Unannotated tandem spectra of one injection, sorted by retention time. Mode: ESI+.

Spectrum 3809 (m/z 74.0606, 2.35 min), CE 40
m/z (Th):
74.060,71.030,62.024,71.530,57.034,72.028,56.050,56.965,63.023,62.525
I:
100.0,41.4,14.5,7.2,6.2,4.3,3.9,2.7,2.6,2.2

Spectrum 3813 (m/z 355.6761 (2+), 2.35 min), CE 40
m/z (Th):
70.066,110.071,320.157,73.047,285.011,251.149,141.102,91.058,320.661,355.678
I:
100.0,75.7,71.6,38.7,22.9,20.7,19.9,19.5,17.2,16.6

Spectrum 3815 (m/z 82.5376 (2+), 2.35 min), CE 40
m/z (Th):
71.030,62.024,71.530,72.028,100.024,55.055,62.525,63.023,80.035
I:
100.0,42.5,19.2,12.6,10.9,9.3,7.3,5.3,3.1

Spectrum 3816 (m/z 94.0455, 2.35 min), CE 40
m/z (Th):
71.030,62.024,72.028,82.014,67.055,63.023,80.035
I:
100.0,42.7,12.0,7.1,5.0,4.5,3.0

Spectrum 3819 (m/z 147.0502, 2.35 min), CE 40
m/z (Th):
91.055,119.087,119.050,86.993,80.062,130.084,96.932,102.056
I:
100.0,89.4,81.9,71.0,68.9,67.9,59.0,56.4

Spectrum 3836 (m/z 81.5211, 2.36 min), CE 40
m/z (Th):
71.030,62.024,79.055,56.965,53.039
I:
100.0,46.5,7.3,2.3,2.1

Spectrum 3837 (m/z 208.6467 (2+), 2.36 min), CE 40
m/z (Th):
129.102,72.081,86.097,149.059,84.081,147.113,70.065,130.086,84.044,184.968
I:
100.0,87.8,74.6,56.3,51.1,47.8,36.1,27.1,26.6,19.8

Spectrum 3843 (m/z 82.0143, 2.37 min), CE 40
m/z (Th):
71.030,62.024,82.014,55.055,80.035,56.965
I:
100.0,43.7,11.2,6.9,4.5,2.4

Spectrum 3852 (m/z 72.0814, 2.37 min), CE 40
m/z (Th):
55.055,72.081,57.058,61.011,53.039,55.018,56.058,56.050,62.990
I:
100.0,64.1,14.7,10.4,4.3,3.7,2.7,2.5,2.4

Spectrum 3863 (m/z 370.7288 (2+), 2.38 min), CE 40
m/z (Th):
370.731,70.066,73.047,355.073,285.010,175.118,356.203,91.057,84.082,268.978
I:
100.0,99.6,20.6,19.3,15.4,12.4,11.7,8.8,8.3,8.3

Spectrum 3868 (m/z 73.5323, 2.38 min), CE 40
m/z (Th):
71.030,55.055,62.024,71.530,61.011,56.050,72.028,56.058,57.034,62.991
I:
100.0,62.6,34.8,17.1,16.7,12.2,11.3,8.6,6.6,5.9

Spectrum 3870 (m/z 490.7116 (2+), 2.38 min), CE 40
m/z (Th):
120.081,177.102,205.097,70.066,133.060,490.712,121.085,776.332,481.706,388.670
I:
100.0,63.6,18.5,14.7,13.8,10.3,8.6,7.7,7.3,6.1

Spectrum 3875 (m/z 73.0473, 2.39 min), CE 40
m/z (Th):
71.030,73.047,55.055,62.024,61.011,71.530,56.050,56.058,62.991,57.034
I:
100.0,78.6,72.9,36.0,18.9,10.9,8.3,7.1,6.1,4.2

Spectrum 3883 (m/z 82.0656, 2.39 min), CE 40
m/z (Th):
71.030,62.024,55.055,80.035,56.965
I:
100.0,46.3,9.9,3.3,2.1

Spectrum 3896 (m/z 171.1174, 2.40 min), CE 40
m/z (Th):
125.112,124.106,87.994,126.116,88.990,106.004,69.983,107.001,70.980,171.117
I:
100.0,16.3,7.7,7.3,7.1,5.9,5.8,5.4,5.2,4.9

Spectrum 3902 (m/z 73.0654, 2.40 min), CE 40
m/z (Th):
71.030,55.055,62.024,73.065,61.011,71.530,56.050,56.058,62.990,57.034
I:
100.0,65.1,34.2,30.9,17.0,13.9,9.3,5.8,5.1,4.6

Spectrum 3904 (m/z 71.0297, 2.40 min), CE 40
m/z (Th):
55.055,71.030,57.058,62.024,53.039,56.050,62.525,53.003,55.718,69.000
I:
100.0,70.6,25.9,21.7,5.3,4.5,4.1,4.0,3.7,3.2

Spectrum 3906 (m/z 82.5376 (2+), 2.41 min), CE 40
m/z (Th):
71.030,62.024,71.530,72.028,100.024,55.055,62.525,63.023,80.035,82.538
I:
100.0,43.2,19.1,14.2,12.4,12.1,7.6,5.5,4.5,2.1

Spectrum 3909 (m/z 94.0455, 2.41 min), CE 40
m/z (Th):
71.030,62.024,72.028,82.014,67.055,63.023,80.035
I:
100.0,40.1,12.8,7.4,4.8,4.6,4.0

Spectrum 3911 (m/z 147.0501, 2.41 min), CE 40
m/z (Th):
119.050,91.054,84.045,86.994,84.081,105.003,129.071,119.087,68.983
I:
100.0,88.3,85.2,83.8,70.6,57.0,53.5,53.0,50.9

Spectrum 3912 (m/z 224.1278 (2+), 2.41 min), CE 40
m/z (Th):
224.128,120.081,121.084,93.070,165.054,121.065,79.055,70.066,58.066,91.055
I:
100.0,56.1,51.1,37.3,35.9,15.5,13.1,9.8,8.0,7.0

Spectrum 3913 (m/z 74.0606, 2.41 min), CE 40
m/z (Th):
74.060,71.030,62.024,71.530,72.028,57.034,56.050,62.525,56.965,63.023
I:
100.0,42.8,16.7,7.6,7.0,5.2,4.3,2.8,2.7,2.6

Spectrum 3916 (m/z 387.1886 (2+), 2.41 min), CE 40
m/z (Th):
70.066,84.081,129.102,60.045,230.114,319.863,86.097,72.081,479.288,320.199
I:
100.0,35.6,32.2,15.1,13.4,12.5,11.7,11.0,10.6,8.1

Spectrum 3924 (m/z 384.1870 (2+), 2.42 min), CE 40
m/z (Th):
70.066,320.158,110.072,101.071,320.660,129.066,252.071,251.147,74.060,86.097
I:
100.0,99.0,91.0,50.8,38.6,22.3,15.0,12.9,11.4,10.6

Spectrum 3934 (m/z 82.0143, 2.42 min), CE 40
m/z (Th):
71.030,62.024,82.014,55.055,80.035,56.965
I:
100.0,47.9,11.5,9.2,4.0,2.3

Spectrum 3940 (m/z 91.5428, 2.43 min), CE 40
m/z (Th):
73.047,65.039,72.937,82.014,71.029,56.965,74.047,80.069
I:
100.0,26.6,21.2,13.2,11.8,9.0,6.8,3.5

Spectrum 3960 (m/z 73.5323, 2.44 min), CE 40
m/z (Th):
71.030,55.055,62.024,61.011,71.530,56.050,72.028,62.525,56.058,57.034
I:
100.0,74.7,35.6,17.0,15.8,13.5,11.0,7.9,7.8,6.0

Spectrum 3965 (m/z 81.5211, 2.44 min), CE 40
m/z (Th):
71.030,62.024,79.055,53.039,56.965
I:
100.0,46.0,10.2,2.8,2.4

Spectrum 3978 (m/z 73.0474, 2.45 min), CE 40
m/z (Th):
71.030,73.047,55.055,62.024,61.011,71.530,56.058,56.050,62.525,55.018
I:
100.0,76.8,70.9,39.7,20.5,8.2,6.9,6.7,4.8,4.6

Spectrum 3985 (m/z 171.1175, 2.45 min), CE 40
m/z (Th):
125.112,124.106,87.994,126.115,88.990,106.004,107.001,69.984,70.980,129.020
I:
100.0,16.2,10.1,9.0,7.9,7.3,6.3,5.9,5.8,5.4

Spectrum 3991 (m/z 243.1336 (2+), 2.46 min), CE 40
m/z (Th):
86.097,84.045,197.128,132.102,70.066,84.081,72.081,225.163,129.103,129.066
I:
100.0,88.5,65.4,56.9,30.5,10.6,8.5,8.2,7.5,6.9

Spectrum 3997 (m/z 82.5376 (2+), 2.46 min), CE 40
m/z (Th):
71.030,62.024,71.530,55.055,72.028,100.025,62.525,63.023,80.035
I:
100.0,40.7,18.8,14.8,12.8,10.7,6.6,4.6,3.4

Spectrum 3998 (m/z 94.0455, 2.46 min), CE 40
m/z (Th):
71.030,62.024,72.028,82.014,67.055,63.023,80.035
I:
100.0,41.1,12.4,7.0,5.0,4.5,4.2

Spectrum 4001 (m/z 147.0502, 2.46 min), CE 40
m/z (Th):
119.086,84.045,86.993,105.003,91.054
I:
100.0,96.3,85.4,77.1,69.6

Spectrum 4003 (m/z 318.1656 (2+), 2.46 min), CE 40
m/z (Th):
86.097,201.123,70.066,120.081,229.116,318.164,84.081,72.081,87.100,84.044
I:
100.0,51.6,48.1,42.2,29.7,22.0,11.8,10.4,8.5,7.8

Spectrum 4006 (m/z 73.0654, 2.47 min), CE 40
m/z (Th):
71.030,55.055,62.024,73.065,61.011,71.530,56.050,57.034,62.990,56.058
I:
100.0,62.1,39.5,26.6,20.8,14.4,7.0,6.4,5.4,5.3

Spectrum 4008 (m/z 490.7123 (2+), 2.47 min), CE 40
m/z (Th):
120.081,70.066,177.102,86.097,110.073,133.062,201.126,84.081,205.098,776.308
I:
100.0,56.5,55.8,26.0,19.7,15.2,14.1,13.9,13.0,12.2

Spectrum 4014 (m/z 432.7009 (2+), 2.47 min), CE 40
m/z (Th):
88.040,120.081,230.077,70.066,488.255,133.060,185.056,87.056,70.029,318.165
I:
100.0,77.9,63.4,53.4,47.8,45.6,39.7,33.3,32.7,23.5

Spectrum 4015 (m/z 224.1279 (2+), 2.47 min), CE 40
m/z (Th):
224.128,93.070,165.054,121.065,120.081,79.055,121.084,58.066,91.055,226.044
I:
100.0,40.3,37.9,17.7,17.2,13.6,11.9,11.7,7.7,7.6

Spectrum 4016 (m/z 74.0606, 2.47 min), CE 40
m/z (Th):
74.060,71.030,62.024,71.530,72.028,57.034,56.050,56.965,63.023,62.525
I:
100.0,37.2,13.5,7.7,6.6,5.7,4.9,2.9,2.8,2.2

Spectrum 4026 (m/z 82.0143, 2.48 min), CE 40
m/z (Th):
71.030,62.024,55.055,82.014,80.035,56.965
I:
100.0,48.7,12.6,12.3,3.2,2.1

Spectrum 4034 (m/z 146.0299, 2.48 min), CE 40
m/z (Th):
91.054,86.993,84.081,105.004,68.983,119.050
I:
100.0,97.8,93.8,92.7,59.7,53.5

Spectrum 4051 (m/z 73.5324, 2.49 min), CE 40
m/z (Th):
71.030,55.055,62.024,71.530,61.011,72.028,56.050,56.058,62.525,57.034
I:
100.0,58.0,39.0,20.1,18.4,11.0,7.7,7.2,5.7,5.1

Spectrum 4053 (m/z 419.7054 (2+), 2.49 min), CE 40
m/z (Th):
110.071,70.066,129.066,320.158,155.081,101.071,200.103,86.097,355.674,320.662
I:
100.0,76.5,58.9,43.6,29.2,24.5,23.1,19.6,16.5,14.2

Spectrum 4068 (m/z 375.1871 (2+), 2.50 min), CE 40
m/z (Th):
120.081,323.674,70.066,235.107,324.175,86.097,132.080,76.040,155.081,121.085
I:
100.0,63.1,42.9,25.8,23.6,23.1,16.6,13.0,12.5,11.7

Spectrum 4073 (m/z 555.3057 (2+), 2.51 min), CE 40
m/z (Th):
555.306,546.301,110.071,546.800,181.061,127.087,84.081,84.044,155.082,175.117
I:
100.0,28.9,22.9,14.5,10.0,8.1,7.7,7.7,6.5,6.1

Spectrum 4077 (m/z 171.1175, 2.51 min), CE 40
m/z (Th):
125.112,124.106,87.994,88.991,106.004,107.001,69.983,70.980,126.115,130.016
I:
100.0,17.8,11.7,11.6,9.1,8.4,8.0,7.8,7.4,7.0

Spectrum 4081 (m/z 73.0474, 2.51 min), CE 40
m/z (Th):
71.030,73.047,55.055,62.024,61.011,71.530,56.050,56.058,62.990,62.525
I:
100.0,95.6,62.5,33.2,23.5,10.7,8.4,5.5,4.8,4.7

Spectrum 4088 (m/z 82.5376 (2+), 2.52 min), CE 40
m/z (Th):
71.030,62.024,71.530,55.055,72.028,100.024,62.525,63.023,80.035
I:
100.0,43.0,18.4,15.8,12.0,11.1,8.1,4.9,4.0

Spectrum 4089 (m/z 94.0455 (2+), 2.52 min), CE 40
m/z (Th):
71.030,62.024,71.530,72.028,82.014,62.525,100.025,63.023,80.035,67.055
I:
100.0,43.8,18.9,12.8,8.3,7.1,6.8,5.7,4.2,3.3

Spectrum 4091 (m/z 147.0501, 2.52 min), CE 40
m/z (Th):
91.054,105.004,86.993,83.064
I:
100.0,85.8,74.5,35.2

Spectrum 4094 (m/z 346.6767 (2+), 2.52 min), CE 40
m/z (Th):
295.164,120.081,295.665,86.097,70.066,76.040,132.081,470.248,346.678,72.081
I:
100.0,95.4,40.8,30.2,29.7,22.2,15.2,13.0,12.0,11.2

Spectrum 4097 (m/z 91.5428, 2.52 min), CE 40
m/z (Th):
73.047,65.039,72.938,82.014,71.030,74.047,56.965,62.024,84.890,80.037
I:
100.0,25.6,17.2,16.7,14.4,6.7,6.1,4.8,4.2,4.1

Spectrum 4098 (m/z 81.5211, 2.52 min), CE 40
m/z (Th):
71.030,62.024,79.055,53.039,56.965
I:
100.0,43.7,11.7,3.3,2.3

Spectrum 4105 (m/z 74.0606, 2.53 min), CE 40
m/z (Th):
74.060,71.030,62.024,72.028,71.530,57.034,56.050,56.965,62.525,63.023
I:
100.0,38.6,12.4,6.1,5.9,4.2,4.2,2.9,2.2,2.1

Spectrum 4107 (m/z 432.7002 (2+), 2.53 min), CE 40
m/z (Th):
70.066,120.081,88.040,86.097,133.060,230.076,488.260,185.056,110.072,129.102
I:
100.0,67.0,60.6,51.1,41.2,37.9,27.9,24.8,23.3,23.0

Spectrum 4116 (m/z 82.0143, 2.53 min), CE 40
m/z (Th):
71.030,62.024,55.055,82.014,80.035,56.965
I:
100.0,45.1,13.5,12.5,4.7,2.2

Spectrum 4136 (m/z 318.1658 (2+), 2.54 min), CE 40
m/z (Th):
120.081,86.097,70.066,266.655,318.169,110.071,201.123,72.081,413.228,189.123
I:
100.0,97.0,65.6,53.1,25.9,24.1,22.3,22.0,20.8,20.4

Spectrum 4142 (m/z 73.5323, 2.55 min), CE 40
m/z (Th):
71.030,55.055,62.024,71.530,61.011,72.028,56.050,62.990,55.019,56.058
I:
100.0,52.9,32.7,17.7,16.1,9.6,8.8,6.0,5.2,4.9

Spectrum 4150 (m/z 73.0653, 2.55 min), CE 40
m/z (Th):
71.030,55.055,62.024,73.065,61.011,71.530,56.050,56.058,55.018,57.034
I:
100.0,56.8,35.9,30.2,19.4,11.3,9.4,6.9,6.2,5.2

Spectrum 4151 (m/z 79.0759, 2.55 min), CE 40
m/z (Th):
53.039,63.998,56.965,53.003,77.039,61.011,60.987,51.024,74.163,56.157
I:
100.0,36.1,23.1,23.1,15.6,13.5,8.9,7.2,6.1,5.8

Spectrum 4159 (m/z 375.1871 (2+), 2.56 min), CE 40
m/z (Th):
120.081,323.674,324.175,70.066,132.081,375.183,76.040,223.109,328.665,86.097
I:
100.0,98.4,26.7,26.4,24.3,21.4,16.6,14.8,14.8,9.9

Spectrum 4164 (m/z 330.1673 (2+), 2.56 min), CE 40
m/z (Th):
70.066,116.071,86.097,98.984,217.120,56.050,544.263,72.081,84.081,516.271
I:
100.0,92.9,24.0,20.6,18.9,13.3,12.3,11.8,11.0,8.7

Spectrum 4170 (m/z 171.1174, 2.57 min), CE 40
m/z (Th):
125.112,124.106,87.994,88.991,106.004,107.001,69.983,70.980,129.020,130.017
I:
100.0,16.7,15.2,13.2,10.6,10.1,9.3,8.3,8.3,7.5

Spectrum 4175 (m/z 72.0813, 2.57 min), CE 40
m/z (Th):
55.055,72.081,57.058,61.011,55.018,53.039,56.058,62.991
I:
100.0,78.6,17.6,13.4,5.5,5.3,3.5,2.9

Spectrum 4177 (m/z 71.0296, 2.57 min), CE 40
m/z (Th):
55.055,71.030,57.058,62.024,53.003,62.526
I:
100.0,64.2,23.7,19.8,5.0,4.8

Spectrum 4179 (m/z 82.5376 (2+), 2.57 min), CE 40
m/z (Th):
71.030,62.024,71.530,55.055,72.028,100.025,62.525,63.023,80.035,78.037
I:
100.0,41.8,18.5,17.3,14.3,11.7,7.8,5.2,4.2,2.1

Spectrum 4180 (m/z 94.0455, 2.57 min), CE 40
m/z (Th):
71.030,62.024,72.028,82.014,80.035,63.023,67.055
I:
100.0,42.8,13.8,6.7,5.6,5.4,4.0

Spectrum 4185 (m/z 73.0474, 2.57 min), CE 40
m/z (Th):
73.047,71.030,55.055,62.024,61.011,71.530,56.058,56.050,62.525,62.990
I:
100.0,98.6,67.2,38.9,21.4,11.9,8.9,8.4,6.2,5.5

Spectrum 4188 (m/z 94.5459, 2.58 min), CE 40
m/z (Th):
71.030,62.024,72.028,63.023,82.014,67.055,80.035
I:
100.0,42.5,18.4,7.0,6.7,4.6,4.0

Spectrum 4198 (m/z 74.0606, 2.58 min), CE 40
m/z (Th):
74.060,71.030,62.024,71.530,72.028,57.034,56.050,56.965,62.525,63.023
I:
100.0,36.7,14.5,7.9,5.9,5.3,3.7,2.1,2.0,1.8

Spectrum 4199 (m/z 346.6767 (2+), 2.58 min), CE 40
m/z (Th):
120.081,70.065,166.085,86.096,295.163,346.677,323.676,115.050,84.082,72.081
I:
100.0,31.8,26.5,24.7,24.3,17.5,15.6,11.2,11.2,10.3

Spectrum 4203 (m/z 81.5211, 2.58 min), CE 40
m/z (Th):
71.030,62.024,79.055,53.039,56.965
I:
100.0,44.5,11.8,3.3,2.2

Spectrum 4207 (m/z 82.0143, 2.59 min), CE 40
m/z (Th):
71.030,62.024,55.055,82.014,80.035
I:
100.0,47.8,12.2,11.8,4.2

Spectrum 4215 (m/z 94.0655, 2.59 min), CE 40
m/z (Th):
71.030,62.024,94.065,72.028,82.014,63.023,67.055,80.035
I:
100.0,40.0,14.3,13.1,6.4,5.5,4.5,3.8

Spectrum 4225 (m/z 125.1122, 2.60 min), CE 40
m/z (Th):
125.112,84.960,106.073,107.079,108.084,98.102,108.046,105.067,97.095,102.022
I:
100.0,20.4,15.2,13.0,3.6,3.5,3.3,3.2,3.0,2.4

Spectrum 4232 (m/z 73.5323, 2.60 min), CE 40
m/z (Th):
71.030,55.055,62.024,71.530,61.011,72.028,56.050,63.023,62.525,62.990
I:
100.0,43.6,39.8,14.7,13.9,12.2,7.5,5.3,4.7,4.5

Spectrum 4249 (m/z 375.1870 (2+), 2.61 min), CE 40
m/z (Th):
120.081,323.675,70.065,244.092,86.097,88.040,84.045,324.174,133.060,375.190
I:
100.0,77.8,63.2,62.5,59.7,38.4,36.8,34.5,33.2,25.3

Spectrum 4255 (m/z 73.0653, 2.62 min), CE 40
m/z (Th):
71.030,55.055,62.024,73.065,61.011,71.530,56.050,56.058,62.990,55.018
I:
100.0,49.4,32.8,23.9,18.5,12.1,7.5,5.6,4.7,3.9

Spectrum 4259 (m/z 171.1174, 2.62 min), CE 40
m/z (Th):
125.112,87.994,124.106,88.990,106.004,69.983,107.001,70.980,130.017,129.020
I:
100.0,20.1,17.0,16.9,14.5,13.2,12.2,11.7,11.2,11.0

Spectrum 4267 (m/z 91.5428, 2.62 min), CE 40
m/z (Th):
73.047,65.039,72.938,82.014,71.030,56.965,74.049
I:
100.0,30.5,17.7,14.2,9.6,9.1,5.0

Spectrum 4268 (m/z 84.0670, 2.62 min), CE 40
m/z (Th):
72.028,63.023,56.050,56.058,53.003,81.033,55.055,56.965,57.070
I:
100.0,38.7,8.3,4.9,4.1,4.0,3.4,2.7,2.2

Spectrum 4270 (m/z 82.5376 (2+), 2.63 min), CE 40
m/z (Th):
71.030,62.024,71.530,55.055,72.028,100.025,62.525,63.023,80.035
I:
100.0,44.0,18.9,16.3,13.4,10.4,7.2,5.6,3.9

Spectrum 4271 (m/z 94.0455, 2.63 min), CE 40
m/z (Th):
71.030,62.024,72.028,82.014,63.023,80.035,67.055
I:
100.0,43.9,15.6,8.4,5.1,4.7,3.9

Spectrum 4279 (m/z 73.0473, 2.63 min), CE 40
m/z (Th):
71.030,73.047,55.055,62.024,61.011,71.530,56.050,62.525,56.058,62.990
I:
100.0,73.2,50.5,36.9,14.3,12.6,7.6,6.4,4.6,4.6

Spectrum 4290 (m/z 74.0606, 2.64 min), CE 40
m/z (Th):
74.060,71.030,62.024,71.530,72.028,57.034,56.050,63.023,62.525,56.965
I:
100.0,42.1,13.7,6.8,6.6,5.2,4.3,2.8,2.7,1.7

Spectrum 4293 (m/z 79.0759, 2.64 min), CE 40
m/z (Th):
53.039,56.965,63.998,53.003,77.039,61.011,51.024,60.987
I:
100.0,24.6,23.5,23.1,16.7,8.5,6.6,6.5

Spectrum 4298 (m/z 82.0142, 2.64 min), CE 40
m/z (Th):
71.030,62.024,55.055,82.014,80.035,56.965
I:
100.0,50.8,13.6,12.3,3.4,2.4

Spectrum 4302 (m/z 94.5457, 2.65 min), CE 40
m/z (Th):
71.030,62.024,72.028,63.023,82.014,67.055,80.035
I:
100.0,43.1,18.1,8.1,7.5,4.7,3.5

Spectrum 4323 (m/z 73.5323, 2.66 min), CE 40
m/z (Th):
71.030,62.024,55.055,71.530,61.011,72.029,56.050,62.990,62.525,63.023
I:
100.0,36.9,35.2,16.7,13.4,9.7,8.8,4.8,4.7,4.4

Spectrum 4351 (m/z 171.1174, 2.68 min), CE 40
m/z (Th):
125.112,87.994,88.990,106.004,124.105,70.980,107.001,69.983,129.021,130.017
I:
100.0,21.6,19.9,17.2,15.8,15.2,15.0,13.5,12.3,11.9

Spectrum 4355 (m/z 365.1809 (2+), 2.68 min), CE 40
m/z (Th):
70.066,136.075,124.087,283.651,84.081,72.081,365.178,227.114,86.097,119.050
I:
100.0,69.9,51.2,38.9,23.3,22.5,21.7,19.7,16.6,14.5

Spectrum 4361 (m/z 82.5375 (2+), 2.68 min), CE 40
m/z (Th):
71.030,62.024,55.055,71.530,72.028,100.025,62.525,63.023,80.035
I:
100.0,40.6,19.6,17.9,14.6,11.2,5.7,4.2,4.0

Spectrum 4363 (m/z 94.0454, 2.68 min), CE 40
m/z (Th):
71.030,62.024,72.028,82.014,63.023,80.035,67.055,77.039
I:
100.0,40.2,13.0,6.7,4.8,4.3,4.0,2.4

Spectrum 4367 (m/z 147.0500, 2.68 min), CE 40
m/z (Th):
119.069,118.064,91.054,92.058,86.993,68.982,105.002,84.043
I:
100.0,14.7,13.8,12.1,11.1,10.0,8.4,6.4

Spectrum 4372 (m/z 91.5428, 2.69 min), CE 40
m/z (Th):
65.039,73.047,82.014,72.938,56.965,74.048,71.029,63.024
I:
100.0,67.9,9.6,9.4,6.9,4.9,4.1,3.6

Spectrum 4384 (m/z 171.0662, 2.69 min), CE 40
m/z (Th):
125.112,87.994,88.990,124.106,106.004,107.001,70.980,69.983,130.017,129.020
I:
100.0,22.0,20.8,18.2,16.5,16.3,13.7,12.9,11.9,11.5

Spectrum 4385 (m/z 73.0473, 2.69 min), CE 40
m/z (Th):
71.030,73.047,55.055,62.024,61.011,71.530,56.050,62.990,57.034,55.018
I:
100.0,93.9,62.1,33.7,21.7,11.2,10.5,6.7,4.4,4.3

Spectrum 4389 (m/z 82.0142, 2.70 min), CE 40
m/z (Th):
71.030,62.024,55.055,82.014,80.035,56.965
I:
100.0,46.2,19.6,12.1,3.6,2.2

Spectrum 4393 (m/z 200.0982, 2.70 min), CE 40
m/z (Th):
154.042,119.073,118.065,155.045
I:
100.0,12.5,11.7,6.0

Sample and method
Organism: Homo sapiens
Mass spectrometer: Thermo Q Exactive HF-X Orbitrap
Sample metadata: method: positive ion mode; material: gastric cancer cells; genotype: ESRP1 knockdown (shRNA); strain: SNU-668 Erastin-resistant; chromatography: Reversed phase; ACQUITY UPLC HSS T3 (100 x 2.1 mm, 1.8 µm); sample source: siESRP1_3
Study: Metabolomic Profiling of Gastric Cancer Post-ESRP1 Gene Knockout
